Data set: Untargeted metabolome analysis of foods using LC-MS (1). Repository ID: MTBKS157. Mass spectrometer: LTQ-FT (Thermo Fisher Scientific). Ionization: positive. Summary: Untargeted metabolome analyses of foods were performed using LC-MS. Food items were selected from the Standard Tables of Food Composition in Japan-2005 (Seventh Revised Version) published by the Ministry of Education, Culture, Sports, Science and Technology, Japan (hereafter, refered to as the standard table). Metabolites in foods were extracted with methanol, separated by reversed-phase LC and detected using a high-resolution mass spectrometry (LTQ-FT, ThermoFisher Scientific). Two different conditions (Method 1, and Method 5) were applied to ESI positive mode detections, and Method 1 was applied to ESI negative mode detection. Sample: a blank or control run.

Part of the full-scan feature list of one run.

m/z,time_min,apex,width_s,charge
413.301,102.55,2.7e3,34,-
552.425,102.59,3.3e3,18,-
424.949,102.59,3.1e3,12,-
422.257,102.59,2.2e3,10,-
1286.170,102.62,5.6e3,81,-
1036.693,102.62,3.5e3,16,-
280.248,102.62,3.3e3,40,-
417.296,102.62,3.2e3,30,-
669.155,102.66,4.5e3,16,-
613.816,102.66,4.4e3,18,-
1288.174,102.66,4.0e3,53,-
394.599,102.66,3.4e3,16,-
440.249,102.66,3.2e3,22,-
496.275,102.66,2.6e3,36,-
752.551,102.69,5.5e3,32,-
458.278,102.69,4.3e3,28,-
1381.047,102.69,3.8e3,10,-
394.604,102.69,3.3e3,18,-
700.556,102.69,3.2e3,22,-
596.552,102.69,2.5e3,22,-
719.206,102.73,4.0e3,10,-
249.206,102.73,3.9e3,50,-
664.605,102.73,3.5e3,26,1
440.304,102.76,5.4e3,81,-
424.958,102.76,3.5e3,16,-
554.463,102.76,3.0e3,14,-
460.375,102.76,2.7e3,12,-
552.446,102.79,3.2e3,69,-
733.506,102.79,2.3e3,18,-
582.349,102.79,2.2e3,22,-
482.384,102.82,4.6e3,12,-
281.247,102.82,3.9e3,34,-
690.562,102.82,3.6e3,16,-
638.216,102.82,3.1e3,36,-
558.581,102.82,2.6e3,32,-
486.273,102.85,2.8e3,52,-
377.229,102.85,2.7e3,16,-
163.845,102.85,2.3e3,18,-
968.715,102.85,2.3e3,14,-
690.575,102.89,4.9e3,14,-
392.264,102.89,4.7e3,28,-
424.976,102.89,3.4e3,12,-
789.228,102.89,3.0e3,14,-
496.400,102.92,5.5e3,18,-
440.267,102.92,5.2e3,32,-
613.847,102.92,4.8e3,16,-
610.167,102.92,3.3e3,34,-
610.343,102.92,2.4e3,12,-
482.384,102.95,4.7e3,8,-
450.785,102.95,2.6e3,77,-
1036.877,102.95,2.3e3,20,-
266.232,102.95,2.3e3,38,-
868.226,102.99,3.3e3,22,-
406.243,102.99,3.0e3,46,-
952.579,102.99,2.4e3,48,-
526.322,102.99,2.3e3,82,-
953.846,103.02,5.7e3,12,-
616.354,103.02,3.8e3,131,-
448.259,103.02,3.8e3,62,-
627.196,103.05,5.0e3,22,-
424.254,103.05,3.8e3,69,-
700.557,103.05,3.2e3,22,-
642.576,103.05,3.0e3,16,-
1074.306,103.05,2.8e3,26,-
630.369,103.05,2.5e3,10,-
442.265,103.05,2.3e3,16,-
580.332,103.05,2.3e3,12,-
953.748,103.05,2.2e3,24,-
613.832,103.09,4.8e3,48,-
690.566,103.09,4.7e3,20,-
542.317,103.09,3.7e3,24,-
789.216,103.09,3.1e3,34,-
609.529,103.09,2.8e3,28,-
520.085,103.09,2.7e3,123,-
514.286,103.12,3.7e3,12,-
516.725,103.12,2.7e3,103,-
423.296,103.12,2.5e3,18,-
654.539,103.12,2.3e3,24,-
624.182,103.12,2.2e3,50,-
690.554,103.15,4.0e3,24,-
610.166,103.15,2.5e3,20,1
512.308,103.19,2.5e3,18,-
672.380,103.22,3.1e3,69,-
789.202,103.22,2.9e3,24,-
394.610,103.22,2.6e3,32,-
472.257,103.22,2.3e3,28,-
392.264,103.25,5.1e3,16,-
613.842,103.25,4.8e3,22,3
1110.352,103.25,3.1e3,14,-
496.276,103.25,2.5e3,10,-
280.248,103.29,3.1e3,12,-
424.965,103.29,2.5e3,36,-
424.254,103.32,4.6e3,43,-
564.881,103.32,3.7e3,41,-
460.379,103.32,2.6e3,32,-
866.263,103.32,2.6e3,30,-
596.364,103.32,2.4e3,22,-
271.188,103.32,2.2e3,38,-
892.543,103.35,2.6e3,18,-
654.369,103.35,2.2e3,28,-
